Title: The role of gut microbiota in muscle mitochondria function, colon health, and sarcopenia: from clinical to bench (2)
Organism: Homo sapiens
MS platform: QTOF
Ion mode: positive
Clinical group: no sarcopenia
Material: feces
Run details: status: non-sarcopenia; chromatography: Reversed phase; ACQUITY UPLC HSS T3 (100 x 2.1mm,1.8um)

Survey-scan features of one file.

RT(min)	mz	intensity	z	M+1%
4.37	107.1	4.2e3	-	-
4.37	721.9	3.6e3	1	13
4.37	261.1	3.2e3	1	10
4.37	716.4	2.7e4	1	24
4.37	718.9	2.2e4	1	23
4.37	716.9	1.7e4	1	10
4.37	719.4	1.4e4	1	9
4.37	163.1	1.1e4	1	8
4.37	721.4	5.1e3	1	29
4.37	726.9	3.0e3	1	38
4.37	727.4	2.2e3	1	19
4.38	337.2	2.9e3	1	17
4.38	359.2	2.8e3	1	16
4.39	383.1	2.6e3	1	17
4.41	738.4	2.3e4	1	22
4.41	740.9	1.7e4	1	26
4.41	741.4	1.1e4	1	12
4.41	743.4	4.0e3	1	30
4.42	738.9	1.5e4	1	11
4.42	281.0	4.7e3	1	12
4.42	743.9	2.7e3	1	19
4.42	748.9	2.4e3	1	38
4.45	760.5	1.5e4	1	27
4.45	762.9	1.2e4	1	28
4.45	761.0	1.1e4	1	11
4.45	763.4	7.9e3	1	13
4.45	765.4	2.8e3	1	36
4.45	765.9	2.4e3	-	-
4.47	237.2	4.8e4	1	9
4.48	178.1	1.2e4	1	10
4.48	782.5	9.5e3	1	33
4.48	259.1	7.8e3	1	13
4.48	785.0	7.8e3	1	27
4.48	783.0	6.4e3	1	15
4.48	177.1	6.0e3	-	-
4.48	785.5	5.5e3	1	14
4.48	473.3	4.0e3	1	27
4.50	210.1	3.8e3	1	12
4.52	804.5	5.4e3	1	36
4.52	807.0	4.5e3	1	32
4.52	805.0	4.0e3	1	15
4.52	807.5	3.5e3	-	-
4.54	826.5	3.5e3	1	36
4.54	827.0	2.5e3	1	16
4.55	829.0	2.6e3	1	35
4.56	418.2	8.9e3	1	22
4.61	319.2	1.4e4	1	15
4.61	341.1	6.2e3	1	18
4.61	659.3	4.9e3	1	29
4.61	637.3	2.6e3	-	-
4.61	229.1	6.3e3	1	11
4.61	207.2	5.8e3	1	9
4.61	303.2	4.2e3	1	19
4.65	591.3	5.3e5	-	-
4.66	613.3	2.8e4	1	24
4.66	629.3	4.7e3	1	30
4.68	594.3	7.9e3	1	13
4.71	591.3	1.1e6	1	33
4.75	319.2	2.6e3	1	19
4.80	922.0	1.0e5	-	-
4.83	621.3	1.3e4	1	28
4.85	407.1	3.3e3	1	21
4.90	607.3	2.4e3	-	-
4.92	210.1	2.9e3	-	-
4.93	333.2	2.5e4	1	14
4.93	387.2	1.0e4	1	13
4.93	355.2	2.7e3	1	16
5.03	621.3	2.2e4	1	24
5.06	99.0	1.1e4	-	-
5.07	185.1	4.3e3	1	9
5.07	333.2	2.5e3	1	19
5.14	307.1	5.0e4	1	6
5.14	243.1	7.2e3	1	10
5.14	329.1	3.3e3	-	-
5.14	605.3	3.0e3	-	-
5.16	605.3	7.7e3	1	32
5.20	333.2	3.5e3	1	20
5.29	238.1	7.7e3	1	11
5.29	294.1	4.3e3	1	13
5.29	409.2	3.9e3	1	17
5.33	246.2	1.0e4	1	16
5.35	547.3	2.1e4	1	24
5.40	276.2	1.5e4	1	13
5.40	274.1	2.6e3	1	18
5.41	290.3	2.8e3	-	-
5.49	407.3	4.2e3	1	21
5.50	474.2	1.0e5	1	18
5.50	452.2	2.0e5	1	18
5.50	490.2	1.1e4	1	20
5.50	434.2	7.5e3	1	20
5.50	352.2	6.6e3	1	21
5.50	207.1	4.9e3	1	14
5.50	925.4	4.7e3	1	49
5.50	235.1	4.1e3	1	18
5.53	320.3	2.7e3	1	22
5.57	377.2	1.5e4	1	16
5.57	319.2	4.5e3	-	-
5.57	301.2	3.9e3	1	20
5.58	278.2	1.5e4	1	13
5.59	276.2	4.5e3	1	21
5.64	128.0	3.2e3	-	-
5.65	415.2	6.5e3	1	19
5.66	716.3	3.0e3	1	36
5.68	359.1	5.8e3	1	8
5.69	398.3	2.4e4	1	20
5.69	379.3	5.0e3	1	25
5.74	839.6	3.5e4	1	39
5.74	817.6	3.0e4	1	38
5.74	799.6	4.1e3	1	37
5.75	373.3	7.2e3	1	25
5.75	355.3	4.2e3	1	27
5.79	226.2	3.6e3	1	23
5.79	266.2	2.4e3	-	-
5.81	474.2	9.5e3	1	20
5.82	452.2	2.4e4	1	16
5.90	434.2	9.5e3	1	21
6.06	185.1	2.7e3	-	-
6.12	301.2	2.0e4	1	19
6.14	333.2	6.9e3	-	-
6.17	591.3	3.1e4	1	25
6.21	590.3	2.5e3	-	-
6.22	227.1	1.1e5	1	6
6.22	87.0	5.1e4	1	3
6.22	205.1	1.4e4	1	9
6.29	274.3	8.8e4	1	12
6.29	575.3	1.5e4	1	25
6.29	597.2	2.6e3	1	28
6.31	813.6	4.0e4	1	38
6.31	830.6	1.0e4	1	41
6.31	424.3	6.3e3	1	26
6.31	353.2	2.4e3	1	25
6.32	835.5	2.1e4	1	40
6.32	389.3	2.6e3	1	28
6.34	407.3	1.5e4	1	17
6.35	318.3	3.7e4	1	13
6.35	429.3	3.8e3	1	26
6.42	362.3	4.4e3	1	22
6.43	589.3	4.1e4	1	24
6.48	418.2	4.8e4	1	17
6.52	591.3	1.7e4	-	-
6.62	499.2	2.6e3	1	25
6.63	228.2	1.0e4	1	11
6.63	250.2	5.3e3	1	11
6.67	203.0	3.8e3	-	-
6.67	395.1	3.8e3	1	19
6.77	121.1	1.4e4	-	-
6.78	557.2	8.3e3	1	26
6.78	301.2	7.8e3	1	15
6.78	359.2	5.5e3	1	19
6.78	319.2	5.1e3	1	21
6.79	434.2	1.6e4	1	22
6.79	456.2	4.9e3	1	21
6.85	292.2	2.4e4	1	13
6.87	424.3	4.3e3	1	25
6.89	817.6	2.4e5	1	47
6.89	839.6	7.1e4	1	41
6.89	834.6	1.5e4	1	41
6.89	855.5	1.0e4	1	40
6.89	373.3	7.4e3	1	20
6.89	355.3	5.5e3	1	21
6.90	426.3	1.6e4	1	17
6.95	613.3	2.2e3	1	31
6.99	227.1	4.6e3	-	-
7.02	593.3	3.0e4	1	24
7.02	615.3	1.7e4	1	24
7.06	352.2	5.3e3	-	-
7.07	436.2	3.1e5	1	20
7.07	893.4	2.2e5	1	47
7.07	207.1	8.8e3	1	14
7.07	408.2	7.5e3	1	20
7.07	291.1	6.3e3	1	22
7.08	458.2	1.2e5	1	18
7.08	474.2	4.3e4	1	15
7.08	235.1	7.8e3	-	-
7.08	418.2	7.7e3	1	22
7.08	306.2	5.1e3	-	-
7.08	909.4	2.6e3	1	46
7.16	591.3	1.3e5	1	25
7.16	593.3	5.9e4	1	21
7.16	615.3	1.6e4	1	26
7.22	287.2	4.8e3	1	20
7.22	345.2	2.8e3	1	27
7.22	302.3	3.2e4	1	12
7.27	346.3	8.9e3	1	20
7.30	369.3	2.5e3	1	23
7.31	99.0	8.0e3	-	-
7.31	227.1	4.5e3	-	-
7.32	361.2	2.5e3	1	23
7.33	288.3	2.4e3	1	19
7.34	415.2	7.8e3	1	22
7.36	515.2	1.3e4	1	25
7.40	87.0	2.6e3	-	-
7.41	575.3	4.9e3	1	25
7.41	466.2	2.2e3	1	31
7.41	286.1	2.2e4	1	12
7.46	613.2	5.2e3	1	28
7.46	573.2	3.7e3	1	32
7.47	553.2	5.4e3	1	31
7.47	531.2	2.5e3	1	33
7.50	803.5	3.0e3	1	48
7.51	391.3	2.3e3	1	23
7.54	300.3	1.7e4	1	13
7.54	282.3	6.7e3	1	13
7.56	675.5	8.6e3	1	36
7.56	414.2	3.1e3	-	-
7.57	393.3	2.2e5	1	15
7.57	376.3	8.2e4	1	16
7.57	398.2	6.3e4	1	14
7.57	773.5	2.8e4	1	35
7.57	751.5	5.5e3	1	39
7.61	99.0	7.4e3	-	-
7.64	413.3	1.3e4	1	18
7.65	803.5	5.6e4	1	41
7.65	391.3	4.2e4	1	17
7.65	798.6	8.0e3	1	41
7.65	373.3	6.1e3	1	24
7.65	888.5	4.5e3	1	39
7.66	559.3	5.0e3	1	30
7.66	597.2	3.0e3	1	33
7.66	355.3	2.4e3	1	29
7.66	557.2	2.3e3	1	33
7.72	415.2	1.4e5	1	16
7.72	432.2	8.4e4	1	16
7.72	437.2	2.9e4	1	15
7.72	453.2	1.1e4	1	17
7.72	119.1	7.4e3	1	9
7.72	851.4	3.0e3	1	50
7.72	281.1	2.8e3	-	-
7.72	135.1	2.3e3	-	-
7.81	302.3	3.0e3	1	19
7.86	304.3	8.8e4	1	15
7.91	557.2	7.1e3	1	30
7.91	579.2	2.7e3	1	30
7.92	589.2	7.1e3	1	23
7.94	99.0	8.0e3	-	-
7.95	415.2	9.9e3	1	19
7.95	437.2	4.4e3	1	19
7.99	440.3	2.9e3	1	21
8.01	99.0	7.2e3	-	-
8.07	99.0	6.7e3	-	-
8.09	415.2	5.0e3	1	21
8.11	357.3	2.5e4	1	18
8.15	440.3	5.8e3	1	15
8.18	531.2	4.5e3	1	25
8.18	553.2	4.0e3	1	28
8.18	541.2	3.3e3	1	28
8.19	330.3	1.5e4	1	16
8.21	99.0	6.8e3	-	-
8.21	374.4	6.5e3	1	19
8.21	502.2	3.8e3	1	23
8.22	360.1	5.6e3	1	23
8.22	448.2	5.5e3	1	28
8.26	470.3	3.8e3	1	27
8.28	892.5	2.4e3	1	47
8.29	415.3	4.1e3	1	24
8.29	865.5	2.7e3	1	44
8.30	785.6	1.5e5	1	42
8.30	807.6	1.3e5	1	42
8.30	357.3	2.2e4	1	17
8.30	431.3	4.5e3	1	18
8.30	823.5	4.1e3	1	38
8.33	413.3	2.8e3	1	21
8.34	408.3	3.0e3	1	24
8.35	420.3	9.0e3	1	30
8.35	438.4	4.3e3	1	38
8.35	876.7	3.7e3	1	38
8.36	875.7	4.0e3	-	-
8.36	419.3	3.4e3	-	-
8.40	468.4	2.3e3	1	28
8.48	922.0	5.5e4	-	-
8.48	515.2	1.8e4	1	24
8.49	468.4	2.5e3	-	-
8.49	99.0	6.3e3	-	-
8.53	541.3	3.4e3	1	33
8.54	99.0	6.1e3	-	-
8.57	537.2	2.2e4	1	23
8.57	515.2	2.1e4	1	23
8.64	223.2	2.2e4	1	10
8.64	99.0	5.5e3	-	-
8.68	454.3	9.0e3	1	19
8.68	476.3	2.6e3	1	21
8.71	400.3	7.3e3	-	-
8.72	499.2	9.8e4	1	23
8.72	99.0	5.0e3	-	-
8.72	521.2	4.3e3	1	29
8.80	99.0	5.0e3	-	-
8.81	332.3	5.8e3	1	21
8.83	304.2	2.4e3	-	-
8.84	303.2	1.5e4	1	8
8.84	343.2	6.0e3	-	-
8.89	344.1	3.3e3	1	19
8.89	432.2	2.6e3	1	24
8.97	426.4	6.9e3	1	21
9.20	271.2	2.4e3	1	22
9.20	351.2	2.3e3	1	21
9.24	501.4	3.2e3	1	28
9.26	443.4	2.8e3	1	28
9.28	227.1	4.4e3	1	12
9.41	99.0	2.4e3	-	-
9.44	185.1	2.7e3	-	-
9.76	428.4	3.4e3	-	-
9.77	588.3	3.4e3	-	-
9.82	475.3	3.4e3	1	30
9.84	283.3	4.9e3	1	19
9.91	588.3	2.6e3	-	-
9.92	324.3	3.3e3	1	21
9.93	589.3	2.7e3	-	-
9.95	590.3	3.4e4	1	35
10.00	185.1	2.5e3	-	-
10.03	749.3	2.4e4	1	33
10.03	203.0	2.6e3	-	-
10.03	153.1	2.4e3	-	-
10.08	321.2	3.8e3	1	15
10.12	590.3	5.5e4	1	35
10.16	468.4	2.2e3	1	22
10.19	425.3	3.6e3	1	33
10.21	501.4	2.7e3	1	27
10.21	443.4	1.4e4	1	24
10.21	461.4	2.4e3	-	-
10.25	590.3	3.9e4	1	36
10.34	431.4	2.6e3	1	30
10.38	441.3	4.7e3	1	21
10.39	404.3	3.6e3	1	24
10.40	403.3	3.1e3	-	-
10.44	600.4	4.5e3	1	41
10.47	537.2	2.3e3	1	29
10.65	614.5	2.7e3	1	33
10.66	526.4	5.1e3	-	-
10.66	326.3	2.9e3	1	19
10.66	570.5	3.9e3	1	28
10.72	482.4	5.0e3	1	29
10.75	461.4	5.6e3	1	27
10.75	438.4	4.3e3	-	-
10.76	443.3	3.1e3	1	23
10.76	538.4	2.6e3	-	-
10.78	394.4	2.5e3	1	23
10.80	417.3	1.4e4	1	22
11.04	282.3	4.5e3	1	17
11.16	563.3	3.7e3	1	36
11.19	496.4	2.2e3	-	-
11.20	297.3	2.7e3	1	23
11.20	452.4	2.3e3	-	-
11.21	417.3	3.2e3	1	26
11.25	540.4	2.3e3	-	-
11.35	313.3	2.7e3	1	16
11.35	335.3	2.2e3	1	27
11.52	427.4	3.6e4	1	23
11.54	445.4	7.8e3	1	24
11.54	485.4	1.6e4	1	24
11.58	338.3	3.7e3	1	23
11.59	455.3	2.4e3	1	26
11.78	459.3	5.8e3	1	29
12.07	227.1	3.8e3	1	10
12.09	104.1	5.1e3	-	-
12.10	269.0	2.3e4	-	-
12.10	105.0	1.4e4	-	-
12.10	187.0	7.6e3	-	-
12.10	285.0	5.5e3	-	-
12.10	433.0	4.9e3	-	-
12.10	351.0	4.6e3	-	-
12.12	345.0	3.3e3	-	-
12.12	99.0	2.4e3	-	-
12.13	263.0	5.0e3	-	-
12.13	181.0	5.7e3	-	-
12.13	124.0	3.4e3	-	-
12.13	323.0	2.9e3	-	-
12.13	421.0	2.5e3	-	-
12.14	339.0	9.5e3	1	7
12.14	241.0	4.3e3	1	22
12.15	497.0	3.5e3	1	12
12.17	257.0	6.6e4	1	3
12.17	99.0	4.3e4	1	2
12.17	415.0	1.8e4	1	7
12.17	140.0	1.0e4	-	-
12.17	572.9	6.5e3	1	13
12.17	157.0	3.0e3	-	-
12.17	298.0	2.3e3	-	-
12.18	158.0	4.3e3	-	-
12.18	274.9	3.2e3	1	9
12.26	263.0	2.3e3	-	-
12.40	185.1	2.9e3	-	-
12.50	922.0	1.1e5	-	-
12.52	99.0	1.4e4	-	-
12.62	99.0	1.7e4	-	-
12.70	922.0	1.4e5	-	-
12.75	922.0	1.4e5	-	-
13.01	104.0	4.4e3	-	-
13.21	140.0	6.5e3	-	-
13.26	173.0	2.8e3	-	-
13.27	923.0	2.2e4	-	-
13.31	159.0	3.1e3	-	-
13.35	159.0	2.6e3	-	-
13.36	922.0	2.0e5	1	11
13.38	173.0	3.0e3	-	-
13.56	173.0	3.3e3	-	-
13.65	159.0	4.4e3	-	-
13.66	173.0	3.3e3	-	-
13.67	99.0	6.6e4	-	-
13.76	922.0	2.0e5	-	-
